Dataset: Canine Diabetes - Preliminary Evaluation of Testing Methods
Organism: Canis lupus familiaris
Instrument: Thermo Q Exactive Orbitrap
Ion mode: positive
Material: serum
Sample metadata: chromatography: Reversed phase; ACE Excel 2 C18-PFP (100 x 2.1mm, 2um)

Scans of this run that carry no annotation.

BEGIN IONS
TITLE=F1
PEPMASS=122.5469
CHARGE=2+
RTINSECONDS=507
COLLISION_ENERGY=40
56.965 937
58.505 103
67.510 437
70.013 70
76.515 422
79.018 881
85.521 42
88.023 999
90.526 55
97.028 74
99.531 47
END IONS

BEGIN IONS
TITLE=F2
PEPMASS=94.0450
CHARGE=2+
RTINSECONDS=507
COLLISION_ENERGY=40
59.521 216
68.526 139
71.029 999
71.530 143
72.028 69
80.034 417
80.535 55
82.537 56
END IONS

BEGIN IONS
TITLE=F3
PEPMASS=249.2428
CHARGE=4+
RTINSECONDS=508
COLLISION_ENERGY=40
78.954 153
81.595 144
84.960 233
101.460 165
117.702 150
134.394 149
140.143 999
153.602 144
191.067 187
194.707 156
204.138 253
216.323 156
309.191 168
325.559 155
358.840 170
464.417 181
515.091 162
576.544 191
664.223 161
885.573 164
END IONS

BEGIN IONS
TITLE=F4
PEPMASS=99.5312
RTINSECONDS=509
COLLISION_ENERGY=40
56.965 999
87.004 179
88.023 445
END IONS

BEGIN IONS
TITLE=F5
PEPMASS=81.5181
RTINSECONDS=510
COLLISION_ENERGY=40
56.965 999
67.510 408
67.653 42
71.030 65
71.103 44
76.515 517
END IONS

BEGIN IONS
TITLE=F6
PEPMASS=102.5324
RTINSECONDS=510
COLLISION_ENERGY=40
56.965 999
79.018 236
88.023 273
END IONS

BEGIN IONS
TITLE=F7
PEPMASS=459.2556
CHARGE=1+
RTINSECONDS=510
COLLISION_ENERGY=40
120.019 38
134.013 35
175.830 33
220.821 42
229.040 41
242.753 33
369.968 34
412.314 43
459.256 999
END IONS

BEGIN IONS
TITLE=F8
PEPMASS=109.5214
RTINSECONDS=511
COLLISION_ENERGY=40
72.937 53
77.999 45
86.007 53
87.004 999
96.009 253
END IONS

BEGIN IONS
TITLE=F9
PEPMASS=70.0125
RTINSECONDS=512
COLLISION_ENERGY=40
69.045 999
70.029 48
70.040 34
70.048 67
70.065 113
END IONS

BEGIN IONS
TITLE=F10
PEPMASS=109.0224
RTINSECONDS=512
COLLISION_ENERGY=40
72.937 58
77.999 40
86.006 102
87.004 999
96.009 226
END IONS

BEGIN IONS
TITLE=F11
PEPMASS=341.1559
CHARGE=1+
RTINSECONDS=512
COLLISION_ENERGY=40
267.537 184
294.179 182
341.155 999
END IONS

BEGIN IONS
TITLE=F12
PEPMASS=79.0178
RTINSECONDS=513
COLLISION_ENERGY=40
52.019 81
56.511 93
56.965 999
60.045 196
61.040 106
67.510 336
67.674 73
74.385 79
76.515 527
END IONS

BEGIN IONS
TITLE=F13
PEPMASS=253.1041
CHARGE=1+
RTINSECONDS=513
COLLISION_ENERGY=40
89.742 999
96.592 949
103.126 920
108.102 829
END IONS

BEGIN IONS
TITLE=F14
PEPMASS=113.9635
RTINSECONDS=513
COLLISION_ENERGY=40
71.029 999
72.937 56
80.034 494
END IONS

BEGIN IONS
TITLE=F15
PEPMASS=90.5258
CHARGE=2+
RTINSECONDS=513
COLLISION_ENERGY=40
50.418 45
56.670 40
56.965 999
67.510 336
76.515 642
79.018 68
85.520 70
88.023 68
174.346 47
END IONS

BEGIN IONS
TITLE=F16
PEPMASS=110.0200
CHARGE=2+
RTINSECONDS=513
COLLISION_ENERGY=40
72.937 49
76.515 48
77.998 44
87.004 999
87.506 58
96.009 260
98.512 46
113.963 291
131.974 210
END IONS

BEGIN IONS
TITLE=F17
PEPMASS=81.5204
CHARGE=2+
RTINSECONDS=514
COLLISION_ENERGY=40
52.405 76
56.965 999
57.064 81
67.510 194
76.515 515
85.520 94
END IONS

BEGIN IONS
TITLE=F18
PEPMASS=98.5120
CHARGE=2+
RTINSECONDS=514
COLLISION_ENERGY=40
55.159 72
56.965 999
57.045 137
67.510 128
71.060 71
72.044 82
75.853 62
76.515 298
79.018 80
83.840 61
85.521 83
87.004 879
88.023 69
88.704 67
90.948 104
96.010 361
108.959 73
113.963 684
116.995 66
131.974 358
145.437 69
195.193 66
END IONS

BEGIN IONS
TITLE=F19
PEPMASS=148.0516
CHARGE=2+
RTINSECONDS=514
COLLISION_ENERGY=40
56.965 191
64.928 208
67.933 109
78.927 109
84.191 115
88.952 129
95.980 108
97.007 212
107.950 151
111.247 116
115.225 127
123.964 441
124.015 999
125.961 273
161.012 723
169.034 115
179.023 274
183.256 126
257.965 110
END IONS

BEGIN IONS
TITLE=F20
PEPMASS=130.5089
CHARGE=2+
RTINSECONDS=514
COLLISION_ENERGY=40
56.965 51
76.515 101
85.521 80
86.506 47
87.004 999
87.505 46
88.004 118
88.023 77
96.009 253
97.010 275
97.028 55
98.512 108
99.512 44
113.963 150
END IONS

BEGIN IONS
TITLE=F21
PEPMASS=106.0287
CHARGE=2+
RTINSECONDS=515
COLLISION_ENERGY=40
52.238 261
59.840 211
64.016 286
64.469 416
64.955 547
72.318 248
76.254 248
80.510 999
101.015 269
END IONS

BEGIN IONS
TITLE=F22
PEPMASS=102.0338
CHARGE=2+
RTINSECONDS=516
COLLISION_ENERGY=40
56.965 999
58.505 122
60.045 110
67.510 408
76.515 459
79.018 263
85.521 65
88.023 411
END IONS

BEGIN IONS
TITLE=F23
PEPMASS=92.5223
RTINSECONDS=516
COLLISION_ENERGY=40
60.958 999
69.506 277
78.512 392
END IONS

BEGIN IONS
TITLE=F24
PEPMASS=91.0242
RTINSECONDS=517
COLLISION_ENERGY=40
56.965 999
58.505 45
67.510 369
76.515 594
79.018 157
85.521 81
88.023 74
END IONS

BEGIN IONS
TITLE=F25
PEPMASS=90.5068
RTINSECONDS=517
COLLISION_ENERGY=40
56.965 999
79.018 60
88.023 54
END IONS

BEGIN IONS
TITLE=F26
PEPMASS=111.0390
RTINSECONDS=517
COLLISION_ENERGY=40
56.965 277
77.013 45
86.018 94
87.004 999
88.004 149
88.023 105
96.009 288
97.009 187
END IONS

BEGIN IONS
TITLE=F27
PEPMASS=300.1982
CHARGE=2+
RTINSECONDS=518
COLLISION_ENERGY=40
78.892 686
92.654 618
101.295 659
104.544 696
104.738 685
108.209 602
118.753 657
127.579 708
145.049 900
192.144 807
193.138 810
200.180 999
447.426 782
END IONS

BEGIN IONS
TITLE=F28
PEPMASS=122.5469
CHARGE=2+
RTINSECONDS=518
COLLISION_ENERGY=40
56.965 842
58.505 102
67.510 406
70.013 76
76.515 410
79.018 828
85.520 48
88.023 999
90.526 43
97.029 82
99.531 46
END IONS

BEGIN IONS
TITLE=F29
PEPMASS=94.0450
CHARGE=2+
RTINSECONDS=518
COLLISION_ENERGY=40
59.521 172
68.527 122
71.029 999
71.530 124
72.028 70
80.034 430
80.535 62
82.537 69
END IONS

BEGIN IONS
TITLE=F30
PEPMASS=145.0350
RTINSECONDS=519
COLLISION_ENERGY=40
62.929 236
78.997 76
84.960 194
97.008 284
99.003 53
102.970 40
121.966 332
122.019 999
END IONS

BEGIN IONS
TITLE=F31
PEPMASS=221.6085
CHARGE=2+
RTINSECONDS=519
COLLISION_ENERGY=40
56.965 629
66.966 697
93.856 616
109.771 661
131.333 601
132.248 606
166.200 609
210.101 999
233.417 582
274.252 651
END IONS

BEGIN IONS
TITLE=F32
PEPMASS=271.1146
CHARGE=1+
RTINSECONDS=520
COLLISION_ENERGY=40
80.994 496
92.082 655
197.079 454
204.844 556
226.919 546
271.117 999
END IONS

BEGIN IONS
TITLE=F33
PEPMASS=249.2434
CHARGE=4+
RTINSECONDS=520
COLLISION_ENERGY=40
126.022 999
132.061 222
140.143 600
140.999 339
146.618 247
162.136 252
203.939 297
228.562 279
262.012 254
319.253 334
530.787 259
751.977 269
END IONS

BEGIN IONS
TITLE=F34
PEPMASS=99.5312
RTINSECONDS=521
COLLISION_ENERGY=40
56.965 999
67.880 129
72.044 178
88.023 510
END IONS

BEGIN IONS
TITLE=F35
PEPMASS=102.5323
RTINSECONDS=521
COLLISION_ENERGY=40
56.965 999
61.040 44
79.018 245
88.023 302
97.029 45
END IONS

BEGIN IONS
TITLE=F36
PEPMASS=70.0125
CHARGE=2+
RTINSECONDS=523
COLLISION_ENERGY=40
53.295 931
56.965 999
64.747 854
67.061 862
120.402 921
END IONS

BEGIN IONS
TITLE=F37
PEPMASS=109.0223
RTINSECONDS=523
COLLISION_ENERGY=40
72.937 43
77.999 41
86.006 119
87.004 999
96.009 216
END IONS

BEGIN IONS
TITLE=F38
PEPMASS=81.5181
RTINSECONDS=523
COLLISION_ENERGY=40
54.034 54
56.965 999
END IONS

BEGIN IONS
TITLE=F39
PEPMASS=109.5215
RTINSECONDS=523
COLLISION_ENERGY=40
72.937 64
77.999 47
86.006 41
87.004 999
96.009 277
END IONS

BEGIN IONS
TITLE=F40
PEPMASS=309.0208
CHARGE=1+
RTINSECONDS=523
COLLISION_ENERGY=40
63.356 398
80.514 420
187.135 416
192.466 443
199.027 999
217.900 472
243.493 386
END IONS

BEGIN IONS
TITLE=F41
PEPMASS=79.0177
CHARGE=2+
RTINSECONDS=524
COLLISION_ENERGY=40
56.965 999
60.045 330
67.510 262
76.515 178
88.095 74
112.053 90
132.635 82
END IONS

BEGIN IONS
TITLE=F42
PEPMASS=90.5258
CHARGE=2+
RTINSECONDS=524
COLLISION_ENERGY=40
52.743 45
56.546 45
56.965 999
65.941 42
67.510 313
76.515 582
79.018 58
85.520 69
104.982 43
139.217 41
167.451 42
END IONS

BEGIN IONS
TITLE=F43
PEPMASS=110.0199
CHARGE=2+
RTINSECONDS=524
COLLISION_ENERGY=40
72.937 42
76.515 41
77.999 44
87.004 999
87.506 47
96.009 271
98.512 52
113.963 262
131.974 218
END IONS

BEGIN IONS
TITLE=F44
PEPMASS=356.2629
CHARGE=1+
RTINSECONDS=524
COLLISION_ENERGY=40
59.491 817
64.458 845
71.338 923
77.192 913
111.450 917
117.836 859
133.182 856
138.469 950
226.414 913
244.903 999
END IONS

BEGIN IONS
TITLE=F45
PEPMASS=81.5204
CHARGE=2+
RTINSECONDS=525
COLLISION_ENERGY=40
55.318 85
55.373 102
55.770 82
55.999 102
56.965 999
58.521 93
67.510 606
76.515 623
END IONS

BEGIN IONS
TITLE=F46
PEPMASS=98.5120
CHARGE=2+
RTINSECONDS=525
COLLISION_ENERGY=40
56.965 872
57.045 266
60.384 60
67.510 246
72.044 126
72.937 92
76.515 315
79.018 134
80.006 69
87.004 999
90.947 64
96.009 131
113.964 537
131.974 474
134.959 61
176.211 63
END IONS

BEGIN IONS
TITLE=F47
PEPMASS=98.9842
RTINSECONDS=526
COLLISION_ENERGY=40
51.255 57
55.367 58
56.965 348
60.183 51
67.510 96
76.515 252
87.004 263
98.984 999
END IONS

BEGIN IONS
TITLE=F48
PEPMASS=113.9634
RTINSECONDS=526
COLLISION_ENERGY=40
71.029 999
72.937 62
80.034 549
91.001 52
END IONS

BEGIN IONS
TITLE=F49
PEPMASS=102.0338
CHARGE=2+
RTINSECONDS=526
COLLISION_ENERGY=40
56.965 999
58.505 125
60.045 130
61.040 58
67.510 473
76.515 460
79.018 264
85.521 79
88.023 406
END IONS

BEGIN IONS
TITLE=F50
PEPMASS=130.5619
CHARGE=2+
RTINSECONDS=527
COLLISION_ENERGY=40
56.965 62
76.515 136
85.520 132
87.004 999
87.506 52
88.004 170
88.023 97
96.009 260
97.010 338
97.028 59
98.512 89
99.512 51
113.963 178
115.964 51
133.974 56
END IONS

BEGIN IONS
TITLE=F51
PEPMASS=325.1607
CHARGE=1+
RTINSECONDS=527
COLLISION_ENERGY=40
52.747 699
54.383 816
67.888 905
79.464 731
117.821 742
281.550 999
END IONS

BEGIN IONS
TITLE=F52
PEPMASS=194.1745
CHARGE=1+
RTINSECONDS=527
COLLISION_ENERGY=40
58.065 157
107.049 148
135.044 999
175.180 110
END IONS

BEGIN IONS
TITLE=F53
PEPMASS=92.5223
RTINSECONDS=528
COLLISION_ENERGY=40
56.965 213
60.958 999
66.928 211
END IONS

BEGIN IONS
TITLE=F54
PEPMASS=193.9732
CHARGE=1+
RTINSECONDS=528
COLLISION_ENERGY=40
52.957 120
70.027 140
107.049 209
135.044 999
END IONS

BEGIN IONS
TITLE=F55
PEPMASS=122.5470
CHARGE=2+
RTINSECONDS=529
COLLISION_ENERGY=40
56.965 856
58.505 97
67.510 418
70.013 75
76.515 407
79.018 808
85.521 50
88.023 999
88.525 41
97.029 85
99.531 50
END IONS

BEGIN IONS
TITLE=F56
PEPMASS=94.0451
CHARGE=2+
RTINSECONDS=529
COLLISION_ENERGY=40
59.521 189
68.527 116
71.029 999
71.530 135
72.028 55
80.034 371
80.535 55
82.537 66
100.024 42
END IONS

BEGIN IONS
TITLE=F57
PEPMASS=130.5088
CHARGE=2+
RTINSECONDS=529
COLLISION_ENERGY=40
56.965 47
76.515 84
85.521 100
87.004 999
87.506 50
88.004 115
88.023 58
96.009 280
97.010 221
97.028 42
98.512 111
113.963 162
END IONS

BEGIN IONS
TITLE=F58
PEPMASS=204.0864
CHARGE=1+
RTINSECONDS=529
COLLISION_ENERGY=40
84.960 999
116.966 631
139.982 818
188.788 634
END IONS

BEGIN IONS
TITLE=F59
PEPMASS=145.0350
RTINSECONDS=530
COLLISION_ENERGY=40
62.929 238
78.997 68
84.960 160
97.008 301
99.003 42
121.966 349
122.019 999
END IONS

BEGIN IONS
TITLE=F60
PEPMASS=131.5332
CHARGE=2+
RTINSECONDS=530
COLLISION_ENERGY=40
56.965 259
60.045 104
76.515 470
77.013 171
85.521 437
86.018 144
87.004 999
87.506 103
88.004 500
88.023 277
89.002 143
96.009 249
97.009 949
97.028 207
98.007 218
98.512 141
99.512 144
106.015 143
108.517 87
113.964 167
115.964 132
133.975 158
END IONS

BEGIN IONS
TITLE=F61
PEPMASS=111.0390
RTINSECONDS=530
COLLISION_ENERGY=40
56.965 291
72.937 64
77.013 57
79.018 40
86.018 61
87.004 999
88.004 83
88.023 198
90.948 52
96.009 449
97.009 233
END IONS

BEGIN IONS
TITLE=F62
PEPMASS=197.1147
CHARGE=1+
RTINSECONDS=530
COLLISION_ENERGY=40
53.939 999
56.965 529
58.066 509
72.937 837
74.931 896
131.974 443
END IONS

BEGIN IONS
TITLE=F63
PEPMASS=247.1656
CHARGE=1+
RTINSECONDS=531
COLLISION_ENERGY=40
55.910 74
77.602 74
124.087 999
150.649 97
240.537 99
END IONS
